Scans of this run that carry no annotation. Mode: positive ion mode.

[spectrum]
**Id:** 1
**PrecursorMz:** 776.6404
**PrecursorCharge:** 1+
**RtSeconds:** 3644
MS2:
* 184.0331 : 100
* 185.0030 : 19
* 185.9855 : 4
* 652.7081 : 7
* 776.6448 : 5

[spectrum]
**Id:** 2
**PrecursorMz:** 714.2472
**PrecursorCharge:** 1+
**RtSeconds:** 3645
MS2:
* 207.0682 : 3
* 223.0632 : 3
* 237.0788 : 100
* 266.2836 : 7
* 267.2872 : 5
* 294.3149 : 68
* 295.3181 : 70
* 296.3212 : 7
* 311.0972 : 3

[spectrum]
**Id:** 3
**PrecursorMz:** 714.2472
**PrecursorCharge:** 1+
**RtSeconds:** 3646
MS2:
* 206.9938 : 7
* 237.0410 : 100
* 267.1729 : 3
* 294.2848 : 35
* 295.2925 : 35
* 296.2828 : 5
* 311.0927 : 14
* 355.0708 : 8
* 371.0854 : 11
* 385.1463 : 6
* 445.1110 : 5
* 459.1666 : 5
* 533.1814 : 3
* 567.6942 : 3

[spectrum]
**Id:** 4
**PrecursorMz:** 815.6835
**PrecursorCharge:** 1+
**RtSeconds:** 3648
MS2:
* 184.0201 : 100
* 185.0126 : 25
* 186.0048 : 8
* 797.8016 : 24

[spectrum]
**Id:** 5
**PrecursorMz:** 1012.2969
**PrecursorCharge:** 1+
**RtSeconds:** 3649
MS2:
* 121.0009 : 18
* 124.9576 : 20
* 130.9200 : 18
* 140.1373 : 17
* 145.0378 : 18
* 209.8056 : 20
* 219.2763 : 18
* 248.7384 : 16
* 324.3174 : 19
* 345.1564 : 18
* 388.0307 : 100
* 390.0378 : 35
* 420.2754 : 20
* 427.0141 : 18
* 556.1416 : 20
* 587.6347 : 21
* 669.5576 : 20
* 900.4548 : 29

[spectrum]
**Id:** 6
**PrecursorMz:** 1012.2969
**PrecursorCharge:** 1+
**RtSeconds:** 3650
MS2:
* 266.9480 : 8
* 280.9617 : 31
* 341.0523 : 18
* 355.0239 : 49
* 371.0408 : 18
* 387.9702 : 5
* 429.0493 : 100
* 445.1783 : 16
* 503.1039 : 92
* 519.1613 : 8
* 651.2265 : 5
* 725.0813 : 7
* 741.0916 : 4
* 796.7216 : 4
* 850.5007 : 4
* 947.1629 : 4
* 956.5597 : 20
* 961.6519 : 5
* 962.5595 : 18
* 963.2140 : 76
* 977.2522 : 22
* 994.7916 : 4

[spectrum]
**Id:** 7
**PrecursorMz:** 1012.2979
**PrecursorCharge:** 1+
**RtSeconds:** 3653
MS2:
* 281.0169 : 18
* 283.0482 : 15
* 341.0395 : 16
* 342.0682 : 9
* 355.0714 : 26
* 356.0336 : 9
* 357.1267 : 9
* 371.1192 : 15
* 429.0512 : 38
* 430.1888 : 26
* 431.1732 : 43
* 446.1409 : 8
* 447.1567 : 7
* 503.1729 : 27
* 504.1666 : 43
* 505.1716 : 54
* 726.9250 : 7
* 930.9948 : 7
* 963.0646 : 10
* 964.2822 : 28
* 965.2886 : 100
* 979.3408 : 39

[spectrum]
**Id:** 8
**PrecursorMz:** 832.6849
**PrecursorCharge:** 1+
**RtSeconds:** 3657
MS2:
* 184.0052 : 13
* 386.3219 : 5
* 415.4169 : 6
* 418.3555 : 17
* 444.4973 : 3
* 446.3879 : 10
* 447.4323 : 17
* 448.3922 : 12
* 633.7570 : 21
* 647.7325 : 12
* 670.7842 : 4
* 691.7104 : 100
* 744.9968 : 4
* 773.6548 : 17
* 774.7182 : 5
* 789.6487 : 9
* 803.1295 : 5
* 803.8840 : 4
* 814.7665 : 12
* 823.5047 : 5

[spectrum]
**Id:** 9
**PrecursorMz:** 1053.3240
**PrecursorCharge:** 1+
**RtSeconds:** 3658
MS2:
* 414.7744 : 14
* 451.2800 : 19
* 478.4177 : 15
* 504.7012 : 15
* 664.8352 : 19
* 714.2790 : 27
* 729.9744 : 17
* 733.4213 : 20
* 768.5021 : 17
* 785.8840 : 15
* 831.2497 : 24
* 853.7585 : 24
* 865.9583 : 16
* 878.8264 : 16
* 891.1911 : 22
* 966.2728 : 24
* 993.8206 : 15
* 994.6017 : 29
* 1010.1929 : 45
* 1017.8921 : 18
* 1034.8726 : 35
* 1035.9456 : 100

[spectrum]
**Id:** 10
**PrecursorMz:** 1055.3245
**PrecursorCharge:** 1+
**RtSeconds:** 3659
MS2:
* 267.0108 : 13
* 283.2624 : 16
* 390.1343 : 13
* 479.5062 : 12
* 481.4434 : 16
* 603.4714 : 13
* 605.7045 : 18
* 606.7318 : 32
* 695.5558 : 16
* 729.1102 : 18
* 797.8110 : 18
* 821.6681 : 13
* 897.2803 : 13
* 966.6873 : 28
* 967.6052 : 14
* 995.8856 : 21
* 996.7310 : 16
* 1019.7796 : 100
* 1036.9755 : 60
* 1038.0033 : 70
* 1038.9681 : 17
* 1046.4623 : 20

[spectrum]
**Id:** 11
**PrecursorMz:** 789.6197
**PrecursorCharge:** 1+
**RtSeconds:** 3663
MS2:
* 184.0215 : 87
* 184.9934 : 20
* 186.0190 : 6
* 605.6533 : 100
* 649.6628 : 5
* 731.6637 : 3
* 747.6571 : 17
* 771.7652 : 4
* 772.8354 : 4

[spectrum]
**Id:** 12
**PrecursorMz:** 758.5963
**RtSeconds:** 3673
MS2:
* 97.1007 : 4
* 184.0728 : 100
* 339.2887 : 4
* 340.2921 : 5
* 364.2603 : 4
* 365.2663 : 6
* 365.2995 : 5
* 366.3069 : 9
* 367.3156 : 8
* 368.3230 : 9
* 369.3259 : 6
* 393.3352 : 17
* 394.3388 : 33
* 395.3415 : 26
* 617.5847 : 19

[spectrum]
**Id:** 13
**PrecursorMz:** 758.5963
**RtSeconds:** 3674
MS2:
* 183.9890 : 16
* 364.2547 : 34
* 365.2618 : 45
* 366.2565 : 22
* 367.2888 : 5
* 368.3145 : 3
* 390.2711 : 9
* 391.3041 : 13
* 392.2917 : 17
* 393.3243 : 22
* 394.3358 : 25
* 395.3322 : 13
* 418.3073 : 4
* 419.3256 : 8
* 420.3085 : 5
* 589.5980 : 3
* 617.5979 : 100
* 739.6329 : 6
* 740.6228 : 21

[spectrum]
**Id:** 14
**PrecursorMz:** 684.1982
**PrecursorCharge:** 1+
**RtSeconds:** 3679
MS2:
* 147.0654 : 11
* 149.0446 : 20
* 207.0319 : 12
* 221.0840 : 41
* 223.0633 : 5
* 225.0424 : 18
* 239.0946 : 9
* 266.9985 : 10
* 281.0506 : 17
* 285.0092 : 12
* 299.0609 : 8
* 341.0171 : 100
* 355.0691 : 57
* 359.0278 : 48
* 400.9836 : 14
* 429.0877 : 34
* 475.0023 : 6

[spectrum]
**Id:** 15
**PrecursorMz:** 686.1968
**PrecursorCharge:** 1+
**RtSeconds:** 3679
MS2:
* 147.0652 : 22
* 149.0445 : 39
* 207.0316 : 17
* 221.0839 : 60
* 222.0842 : 17
* 223.0790 : 19
* 225.0425 : 29
* 239.0943 : 14
* 281.0502 : 22
* 341.0169 : 98
* 342.0175 : 56
* 343.0147 : 100
* 355.0688 : 51
* 356.0695 : 32
* 357.0666 : 58
* 359.0275 : 46
* 360.0281 : 29
* 361.0253 : 52
* 402.9815 : 19
* 429.0872 : 21
* 430.0876 : 17
* 431.0853 : 44

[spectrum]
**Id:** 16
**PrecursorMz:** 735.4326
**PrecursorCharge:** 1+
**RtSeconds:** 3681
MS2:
* 183.9991 : 34
* 322.0237 : 29
* 361.3894 : 33
* 379.3867 : 100
* 589.7319 : 4
* 592.6697 : 4
* 593.6465 : 11
* 594.6409 : 15
* 611.6174 : 9
* 615.7028 : 5
* 637.6830 : 8
* 717.8325 : 9
* 718.4597 : 23

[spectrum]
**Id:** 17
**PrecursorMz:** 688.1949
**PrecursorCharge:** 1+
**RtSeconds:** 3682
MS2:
* 149.0444 : 29
* 221.0839 : 37
* 222.0844 : 19
* 223.0798 : 30
* 225.0429 : 19
* 341.0165 : 34
* 342.0175 : 38
* 343.0145 : 100
* 344.0147 : 45
* 345.0120 : 40
* 355.0686 : 18
* 356.0699 : 21
* 357.0667 : 58
* 358.0671 : 24
* 359.0627 : 27
* 360.0275 : 20
* 361.0251 : 49
* 362.0250 : 21
* 363.0231 : 22
* 431.0853 : 31
* 432.0858 : 19
* 433.0841 : 23

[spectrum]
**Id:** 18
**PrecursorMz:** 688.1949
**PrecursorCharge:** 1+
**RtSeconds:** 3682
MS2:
* 341.1159 : 6
* 342.0532 : 6
* 343.0047 : 15
* 344.1115 : 8
* 345.0119 : 7
* 355.0906 : 6
* 356.0862 : 6
* 357.0769 : 18
* 358.0555 : 9
* 359.0567 : 12
* 429.0807 : 14
* 430.1497 : 27
* 431.1118 : 100
* 432.0863 : 52
* 433.0785 : 83

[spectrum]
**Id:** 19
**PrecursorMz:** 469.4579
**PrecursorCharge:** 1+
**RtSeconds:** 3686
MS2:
* 397.4467 : 22
* 451.5201 : 100
* 469.4593 : 19

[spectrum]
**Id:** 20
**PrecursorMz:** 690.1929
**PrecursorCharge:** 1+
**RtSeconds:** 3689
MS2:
* 149.0445 : 32
* 151.0410 : 26
* 221.0839 : 24
* 222.0844 : 19
* 223.0802 : 44
* 227.0387 : 23
* 342.0164 : 21
* 343.0148 : 81
* 344.0149 : 64
* 345.0123 : 100
* 346.0125 : 30
* 347.0125 : 24
* 357.0667 : 42
* 358.0668 : 42
* 359.0646 : 58
* 361.0265 : 43
* 362.0254 : 35
* 363.0236 : 45
* 404.9781 : 19
* 431.0854 : 17
* 433.0835 : 40
* 434.0830 : 20

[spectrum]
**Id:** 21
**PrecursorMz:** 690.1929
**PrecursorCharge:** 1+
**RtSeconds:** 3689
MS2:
* 343.0762 : 10
* 344.0706 : 9
* 345.0620 : 13
* 346.1475 : 4
* 347.1182 : 3
* 357.1970 : 14
* 358.0951 : 9
* 359.1078 : 18
* 360.1524 : 6
* 361.1229 : 5
* 429.1347 : 3
* 430.2428 : 7
* 431.1587 : 40
* 432.1532 : 44
* 433.1423 : 100
* 434.1299 : 45
* 435.1289 : 49
* 672.9467 : 3

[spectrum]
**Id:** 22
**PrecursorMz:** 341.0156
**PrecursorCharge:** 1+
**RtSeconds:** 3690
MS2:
* 95.0075 : 4
* 248.2405 : 5
* 266.2280 : 9
* 267.3324 : 3
* 324.9979 : 100

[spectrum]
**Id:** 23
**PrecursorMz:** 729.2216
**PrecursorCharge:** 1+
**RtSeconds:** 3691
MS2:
* 184.1759 : 4
* 338.3497 : 8
* 339.2669 : 16
* 340.3877 : 22
* 364.4079 : 6
* 365.3520 : 7
* 390.3733 : 100
* 391.3877 : 61
* 392.3257 : 44
* 393.4116 : 42
* 397.3614 : 4
* 546.6672 : 4
* 588.6931 : 7
* 631.7901 : 5
* 669.0418 : 8
* 669.7731 : 30
* 670.6382 : 14
* 685.6296 : 30
* 686.9324 : 6
* 710.7352 : 19
* 711.7156 : 57
* 712.5894 : 8

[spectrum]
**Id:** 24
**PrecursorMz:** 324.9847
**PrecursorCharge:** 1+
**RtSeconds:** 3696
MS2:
* 97.1320 : 3
* 137.0985 : 3
* 183.1653 : 6
* 194.1693 : 4
* 209.2260 : 3
* 213.2225 : 3
* 226.9998 : 5
* 233.2532 : 4
* 237.2582 : 5
* 249.1298 : 4
* 251.2202 : 5
* 264.1807 : 6
* 265.0408 : 73
* 265.9619 : 6
* 267.2773 : 14
* 269.2650 : 4
* 281.2512 : 4
* 283.2671 : 6
* 297.3440 : 6
* 306.3261 : 24
* 307.3672 : 100
* 308.2483 : 19

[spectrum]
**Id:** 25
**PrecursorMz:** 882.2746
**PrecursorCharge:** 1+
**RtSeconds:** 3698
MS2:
* 163.0602 : 6
* 237.0788 : 100
* 238.0792 : 44
* 239.0753 : 61
* 240.0764 : 10
* 241.0721 : 4
* 311.0971 : 5
* 312.0989 : 3
* 313.0947 : 6

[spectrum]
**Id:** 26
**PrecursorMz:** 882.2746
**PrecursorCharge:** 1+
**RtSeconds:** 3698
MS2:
* 237.0350 : 10
* 238.0099 : 5
* 239.0276 : 6
* 832.4237 : 15
* 833.2590 : 100

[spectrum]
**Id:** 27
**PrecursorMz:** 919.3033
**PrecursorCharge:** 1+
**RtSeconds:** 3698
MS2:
* 532.5806 : 11
* 606.3793 : 14
* 634.0765 : 16
* 730.2538 : 11
* 732.9173 : 20
* 733.6482 : 54
* 734.7574 : 38
* 736.6755 : 49
* 775.8167 : 12
* 789.4150 : 11
* 821.6767 : 29
* 831.0241 : 13
* 831.7119 : 41
* 834.6246 : 15
* 836.7596 : 100
* 837.8435 : 38
* 858.5330 : 48
* 859.5402 : 87
* 860.9125 : 25
* 883.5624 : 13
* 900.9127 : 83
* 901.8649 : 72

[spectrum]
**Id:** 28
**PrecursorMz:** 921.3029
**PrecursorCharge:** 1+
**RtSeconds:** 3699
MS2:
* 311.2865 : 10
* 493.4734 : 7
* 532.5763 : 9
* 606.7072 : 9
* 620.4124 : 8
* 656.9504 : 10
* 685.7300 : 9
* 726.0055 : 7
* 735.8192 : 44
* 736.7621 : 35
* 737.7455 : 9
* 833.5870 : 13
* 835.6891 : 59
* 836.7855 : 44
* 838.7151 : 100
* 839.7505 : 61
* 846.7449 : 8
* 860.7351 : 29
* 861.6969 : 19
* 862.9794 : 17
* 903.0518 : 15
* 903.9052 : 16

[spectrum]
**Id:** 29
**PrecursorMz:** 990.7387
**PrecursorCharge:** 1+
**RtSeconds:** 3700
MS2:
* 413.9845 : 3
* 578.5002 : 4
* 630.6958 : 6
* 648.7337 : 43
* 652.4540 : 4
* 707.2606 : 4
* 788.9202 : 3
* 800.6891 : 4
* 810.7764 : 27
* 828.5655 : 20
* 857.3545 : 4
* 867.5338 : 5
* 872.5936 : 4
* 896.6631 : 3
* 901.1766 : 5
* 903.9279 : 4
* 913.6782 : 4
* 932.7256 : 6
* 945.0198 : 3
* 947.3089 : 4
* 972.8004 : 100
* 973.6647 : 6

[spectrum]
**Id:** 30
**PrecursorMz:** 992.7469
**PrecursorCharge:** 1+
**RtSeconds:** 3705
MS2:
* 341.3700 : 11
* 627.8997 : 14
* 646.7584 : 14
* 649.6144 : 32
* 650.7499 : 17
* 668.7900 : 13
* 804.9291 : 12
* 810.7230 : 30
* 812.7833 : 22
* 830.9419 : 20
* 838.8252 : 11
* 905.1362 : 40
* 932.7524 : 26
* 933.6877 : 17
* 934.7486 : 26
* 939.8146 : 14
* 956.7964 : 10
* 957.8495 : 16
* 960.8043 : 12
* 974.7623 : 100
* 975.7595 : 43
* 983.3702 : 10

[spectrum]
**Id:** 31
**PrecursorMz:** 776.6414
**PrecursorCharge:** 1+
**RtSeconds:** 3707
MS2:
* 183.9721 : 100
* 184.9527 : 22
* 185.9469 : 6
* 635.5991 : 4
* 652.6566 : 23
* 776.6355 : 6

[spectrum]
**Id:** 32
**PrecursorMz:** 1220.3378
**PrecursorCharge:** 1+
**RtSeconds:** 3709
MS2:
* 281.0494 : 11
* 282.1170 : 10
* 341.0821 : 17
* 355.1171 : 45
* 356.1031 : 7
* 429.1710 : 52
* 430.1768 : 16
* 465.2852 : 10
* 503.1949 : 37
* 504.1271 : 14
* 588.1178 : 9
* 749.7736 : 10
* 774.6892 : 13
* 814.5247 : 28
* 1058.0679 : 11
* 1058.8348 : 11
* 1161.1055 : 11
* 1185.4717 : 49
* 1186.3690 : 100
* 1203.0990 : 16
* 1204.2664 : 15
* 1212.0588 : 15

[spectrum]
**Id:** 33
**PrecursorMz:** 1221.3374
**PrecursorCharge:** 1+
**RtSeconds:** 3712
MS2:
* 281.0598 : 22
* 283.0006 : 12
* 341.1415 : 14
* 355.1734 : 20
* 356.1588 : 18
* 357.2025 : 12
* 429.2141 : 38
* 430.2242 : 21
* 431.1563 : 21
* 432.1713 : 14
* 445.3067 : 15
* 504.2526 : 15
* 923.6394 : 12
* 950.4720 : 15
* 1130.9121 : 19
* 1163.3518 : 14
* 1172.0724 : 19
* 1179.5696 : 23
* 1185.4429 : 15
* 1187.3346 : 42
* 1188.2697 : 100
* 1204.8820 : 14

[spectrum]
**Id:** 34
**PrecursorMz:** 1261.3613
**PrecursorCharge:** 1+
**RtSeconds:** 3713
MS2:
* 474.4844 : 17
* 689.4423 : 14
* 752.7816 : 13
* 791.8463 : 20
* 838.6866 : 11
* 847.2763 : 26
* 938.0436 : 10
* 1011.8107 : 24
* 1013.3541 : 20
* 1025.0226 : 9
* 1043.9950 : 21
* 1085.9998 : 12
* 1100.1428 : 16
* 1106.0398 : 21
* 1145.0618 : 16
* 1147.1956 : 11
* 1172.3676 : 16
* 1174.0886 : 100
* 1175.2097 : 12
* 1184.8176 : 14
* 1202.2836 : 37
* 1244.7883 : 64

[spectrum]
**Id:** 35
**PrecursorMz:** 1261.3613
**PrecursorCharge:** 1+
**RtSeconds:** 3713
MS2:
* 778.5421 : 7
* 817.9036 : 9
* 853.8395 : 13
* 861.7209 : 10
* 872.9630 : 9
* 883.1996 : 7
* 902.8878 : 11
* 909.8139 : 9
* 916.7448 : 16
* 945.1586 : 9
* 958.6520 : 15
* 1011.0381 : 11
* 1067.8313 : 10
* 1085.0278 : 12
* 1099.0438 : 38
* 1160.4403 : 8
* 1173.1268 : 100
* 1173.9260 : 7
* 1186.9968 : 7
* 1203.0665 : 12
* 1243.1177 : 26
* 1244.0581 : 13

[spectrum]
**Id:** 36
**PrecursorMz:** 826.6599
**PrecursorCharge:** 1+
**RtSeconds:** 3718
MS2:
* 184.0234 : 100
* 184.9760 : 7
* 221.9887 : 4
* 627.6368 : 18
* 685.7051 : 40
* 725.6318 : 6
* 767.6881 : 5

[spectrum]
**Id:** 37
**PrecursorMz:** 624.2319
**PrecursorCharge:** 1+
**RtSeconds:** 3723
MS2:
* 147.0653 : 18
* 149.0446 : 29
* 207.0319 : 32
* 209.0116 : 4
* 221.0840 : 100
* 225.0424 : 46
* 239.0945 : 20
* 266.2835 : 3
* 281.0504 : 32
* 284.2939 : 5
* 295.1026 : 25
* 299.0610 : 15
* 355.0688 : 6
* 369.1211 : 7
* 606.6122 : 10

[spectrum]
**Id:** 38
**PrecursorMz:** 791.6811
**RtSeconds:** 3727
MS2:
* 183.9994 : 100
* 184.9852 : 19
* 186.0085 : 4
* 606.6675 : 4
* 773.7576 : 4

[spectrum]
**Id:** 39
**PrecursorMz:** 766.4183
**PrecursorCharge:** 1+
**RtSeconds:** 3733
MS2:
* 95.0850 : 4
* 120.9657 : 19
* 121.1011 : 4
* 135.1170 : 3
* 146.9816 : 17
* 164.0080 : 26
* 184.0728 : 100
* 185.0767 : 5
* 279.2673 : 6
* 294.3142 : 9
* 295.3185 : 8
* 321.3150 : 4
* 322.3463 : 6
* 323.3492 : 8
* 441.2349 : 4
* 561.5199 : 3
* 603.5753 : 7
* 625.5618 : 5
* 668.4725 : 18
* 707.4968 : 9
* 723.5286 : 20

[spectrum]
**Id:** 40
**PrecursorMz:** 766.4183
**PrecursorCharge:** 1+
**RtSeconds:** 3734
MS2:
* 183.9537 : 13
* 406.3983 : 4
* 428.2933 : 4
* 603.5841 : 3
* 625.5367 : 25
* 641.6346 : 6
* 643.5898 : 3
* 668.5148 : 26
* 706.7607 : 3
* 707.5483 : 56
* 723.5627 : 100
* 748.7286 : 4
* 749.6407 : 4

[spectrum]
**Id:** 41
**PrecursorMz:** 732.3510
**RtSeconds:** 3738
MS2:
* 184.0727 : 100
* 732.3517 : 65

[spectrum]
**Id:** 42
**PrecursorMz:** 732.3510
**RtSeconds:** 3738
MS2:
* 183.9720 : 100
* 713.7172 : 9
* 714.6787 : 7

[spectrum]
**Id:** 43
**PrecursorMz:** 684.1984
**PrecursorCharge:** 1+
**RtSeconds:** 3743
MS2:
* 95.0850 : 5
* 119.0850 : 4
* 147.0652 : 11
* 149.0445 : 21
* 207.0317 : 12
* 221.0839 : 38
* 223.0630 : 5
* 225.0424 : 18
* 239.0944 : 9
* 266.9984 : 11
* 281.0505 : 18
* 285.0090 : 12
* 299.0609 : 9
* 341.0169 : 100
* 355.0689 : 56
* 359.0276 : 48
* 397.3667 : 15
* 400.9835 : 14
* 415.0353 : 4
* 418.9935 : 4
* 429.0874 : 33
* 475.0021 : 6

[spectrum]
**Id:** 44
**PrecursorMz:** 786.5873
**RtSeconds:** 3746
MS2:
* 183.9981 : 100
* 624.6849 : 8
* 644.7240 : 6
* 645.6927 : 16
* 726.6433 : 12
* 727.6315 : 6
* 768.7639 : 3

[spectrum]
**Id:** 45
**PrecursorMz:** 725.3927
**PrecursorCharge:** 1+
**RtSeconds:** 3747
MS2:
* 333.3826 : 29
* 339.9962 : 28
* 351.3541 : 100
* 707.6081 : 11
* 708.3958 : 40

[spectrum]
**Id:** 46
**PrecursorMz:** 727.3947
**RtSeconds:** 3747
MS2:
* 179.2306 : 3
* 251.2393 : 7
* 277.2612 : 4
* 333.3094 : 26
* 334.4012 : 26
* 340.0342 : 17
* 341.0273 : 6
* 341.9709 : 24
* 351.3641 : 100
* 352.3232 : 62
* 353.3969 : 63
* 363.4210 : 4
* 364.3277 : 4
* 370.3572 : 4
* 667.5406 : 5
* 668.7626 : 11
* 684.4727 : 4
* 708.5679 : 8
* 709.7518 : 29
* 710.4797 : 81

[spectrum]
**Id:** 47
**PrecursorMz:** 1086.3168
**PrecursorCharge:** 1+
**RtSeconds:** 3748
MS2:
* 281.0039 : 24
* 282.0563 : 8
* 341.0332 : 17
* 355.0446 : 74
* 356.0719 : 39
* 371.0624 : 11
* 372.1595 : 7
* 429.0897 : 41
* 430.0634 : 36
* 445.1268 : 12
* 446.2133 : 6
* 503.1422 : 34
* 504.1147 : 38
* 577.1920 : 12
* 578.1592 : 8
* 800.2874 : 6
* 966.1043 : 8
* 1037.0431 : 21
* 1038.1931 : 100
* 1052.2736 : 33
* 1054.1073 : 46
* 1070.0619 : 49

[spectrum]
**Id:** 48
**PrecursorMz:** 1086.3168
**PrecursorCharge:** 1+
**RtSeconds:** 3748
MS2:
* 266.9221 : 14
* 281.0351 : 28
* 299.0611 : 4
* 325.0285 : 4
* 340.9875 : 19
* 355.0640 : 100
* 359.1478 : 4
* 371.1888 : 14
* 429.1166 : 66
* 445.1329 : 14
* 503.1227 : 67
* 519.1904 : 9
* 577.1812 : 18
* 799.2663 : 5
* 965.1519 : 8
* 1021.2107 : 7
* 1036.5133 : 35
* 1037.3867 : 72
* 1050.6913 : 6
* 1051.3463 : 25
* 1053.0919 : 56
* 1069.0862 : 57

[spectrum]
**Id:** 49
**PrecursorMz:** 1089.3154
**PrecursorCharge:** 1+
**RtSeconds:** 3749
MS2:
* 281.0768 : 15
* 282.0881 : 13
* 283.1359 : 11
* 355.1550 : 54
* 356.1834 : 33
* 357.1117 : 34
* 358.1841 : 16
* 429.1394 : 25
* 430.1443 : 30
* 431.2488 : 34
* 432.2385 : 16
* 503.1245 : 23
* 504.2366 : 22
* 505.1486 : 19
* 506.1938 : 20
* 1039.2181 : 25
* 1040.2693 : 100
* 1054.4431 : 33
* 1055.4662 : 14
* 1056.2585 : 63
* 1072.1703 : 42
* 1089.3254 : 14

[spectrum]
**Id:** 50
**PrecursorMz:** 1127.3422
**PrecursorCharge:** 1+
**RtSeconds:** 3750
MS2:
* 351.2050 : 16
* 403.4825 : 21
* 412.0836 : 15
* 477.3748 : 19
* 523.3601 : 16
* 549.7933 : 21
* 731.6140 : 19
* 737.8318 : 15
* 745.6697 : 14
* 796.9343 : 23
* 823.3544 : 36
* 876.6003 : 23
* 905.9694 : 15
* 966.0130 : 29
* 996.9390 : 19
* 1009.4998 : 16
* 1021.7676 : 21
* 1039.9446 : 100
* 1045.6904 : 18
* 1069.5941 : 20
* 1110.4175 : 46
* 1112.1223 : 18

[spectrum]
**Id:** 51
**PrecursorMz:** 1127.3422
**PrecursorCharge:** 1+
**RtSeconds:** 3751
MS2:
* 355.1589 : 17
* 804.0281 : 10
* 838.8586 : 18
* 842.6633 : 16
* 867.8668 : 10
* 944.7784 : 12
* 951.0502 : 18
* 965.0718 : 34
* 999.1071 : 10
* 1004.8608 : 20
* 1016.0154 : 12
* 1037.1406 : 12
* 1039.1779 : 100
* 1040.1666 : 10
* 1042.7686 : 12
* 1046.9774 : 10
* 1066.5891 : 14
* 1067.2667 : 24
* 1067.9503 : 24
* 1100.6904 : 11
* 1109.1202 : 50
* 1110.1064 : 29

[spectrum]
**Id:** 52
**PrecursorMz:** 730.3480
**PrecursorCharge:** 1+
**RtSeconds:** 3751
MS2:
* 339.2928 : 26
* 364.3020 : 20
* 367.3206 : 6
* 392.3129 : 100
* 712.6644 : 17

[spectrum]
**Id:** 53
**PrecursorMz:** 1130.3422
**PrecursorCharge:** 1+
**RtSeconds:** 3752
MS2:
* 498.3193 : 19
* 548.4860 : 95
* 584.1063 : 27
* 591.7307 : 17
* 643.5669 : 26
* 760.7126 : 26
* 844.5896 : 21
* 863.1092 : 19
* 864.8037 : 25
* 910.2922 : 18
* 967.4617 : 28
* 1011.3872 : 19
* 1026.0641 : 31
* 1041.1472 : 27
* 1042.1925 : 87
* 1067.4353 : 23
* 1069.9121 : 65
* 1071.2080 : 23
* 1111.9436 : 33
* 1113.0548 : 97
* 1114.2172 : 100
* 1115.4963 : 22

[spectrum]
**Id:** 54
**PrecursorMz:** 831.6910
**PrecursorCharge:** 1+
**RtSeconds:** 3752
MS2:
* 184.0169 : 100
* 669.7573 : 12
* 690.6913 : 4
* 787.6777 : 4
* 788.6618 : 24
* 813.7952 : 34

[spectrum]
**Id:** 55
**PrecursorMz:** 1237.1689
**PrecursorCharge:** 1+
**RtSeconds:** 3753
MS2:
* 1027.1561 : 9
* 1100.1813 : 7
* 1101.0933 : 41
* 1115.0295 : 33
* 1129.1559 : 4
* 1130.4011 : 14
* 1131.2504 : 57
* 1188.2369 : 9
* 1189.1499 : 100
* 1203.0717 : 35
* 1204.2385 : 4
* 1205.1729 : 21
* 1220.2716 : 7
* 1221.1527 : 27

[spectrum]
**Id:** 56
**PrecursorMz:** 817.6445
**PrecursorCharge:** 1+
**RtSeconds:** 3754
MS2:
* 184.0043 : 100
* 184.9689 : 17
* 185.9525 : 3
* 632.7166 : 7
* 654.7565 : 9
* 655.7501 : 56
* 774.7581 : 4
* 799.8947 : 4

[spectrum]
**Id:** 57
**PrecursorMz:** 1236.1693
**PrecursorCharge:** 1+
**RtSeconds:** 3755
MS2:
* 1012.1217 : 4
* 1026.0521 : 5
* 1099.0746 : 5
* 1100.0231 : 31
* 1113.0951 : 3
* 1114.0714 : 27
* 1129.9902 : 59
* 1187.9952 : 100
* 1202.0249 : 34
* 1204.0864 : 20
* 1219.2823 : 5
* 1220.1132 : 30

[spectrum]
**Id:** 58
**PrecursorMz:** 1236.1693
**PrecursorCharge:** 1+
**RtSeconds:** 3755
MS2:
* 1011.0228 : 4
* 1025.1401 : 8
* 1099.0392 : 37
* 1113.0809 : 34
* 1129.0302 : 67
* 1187.0503 : 100
* 1187.7845 : 4
* 1200.4524 : 8
* 1201.1686 : 33
* 1203.0857 : 23
* 1218.1531 : 8
* 1219.1038 : 33
* 1219.8826 : 4

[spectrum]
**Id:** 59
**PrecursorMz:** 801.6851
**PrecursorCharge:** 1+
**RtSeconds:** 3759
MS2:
* 184.0005 : 100
* 660.6694 : 25
* 783.7179 : 13

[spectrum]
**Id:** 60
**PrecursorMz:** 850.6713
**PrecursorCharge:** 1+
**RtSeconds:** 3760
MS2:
* 124.9997 : 3
* 184.0731 : 100
* 185.0768 : 4
* 667.6200 : 3
* 850.6723 : 91

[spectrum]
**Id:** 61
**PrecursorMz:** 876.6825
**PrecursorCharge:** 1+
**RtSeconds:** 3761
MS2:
* 124.9997 : 2
* 184.0731 : 69
* 185.0767 : 2
* 876.6885 : 100

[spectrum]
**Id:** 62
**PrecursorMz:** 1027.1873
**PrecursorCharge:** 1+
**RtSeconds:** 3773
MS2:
* 147.0654 : 47
* 149.0444 : 81
* 221.0838 : 64
* 222.0832 : 17
* 225.0427 : 14
* 239.0935 : 19
* 281.0500 : 18
* 299.0615 : 12
* 400.9839 : 17
* 460.9475 : 16
* 462.9500 : 15
* 534.9675 : 15
* 536.9669 : 25
* 594.9355 : 25
* 595.9417 : 15
* 596.9335 : 40
* 656.8981 : 24
* 728.9238 : 24
* 729.9177 : 32
* 730.9199 : 100
* 744.9689 : 28
* 865.6769 : 12

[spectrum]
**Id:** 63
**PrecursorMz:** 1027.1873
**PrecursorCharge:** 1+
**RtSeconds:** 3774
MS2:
* 906.2039 : 4
* 907.0799 : 21
* 995.0582 : 100
* 1011.0258 : 15

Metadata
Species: Homo sapiens
Instrument: LTQ Orbitrap Velos
Treatment: MERS-CoV delta35 mutant infection
Time: 3 hours
Material: Calu-3 2B4 cells
Method: lipidomics, positive mode
Project: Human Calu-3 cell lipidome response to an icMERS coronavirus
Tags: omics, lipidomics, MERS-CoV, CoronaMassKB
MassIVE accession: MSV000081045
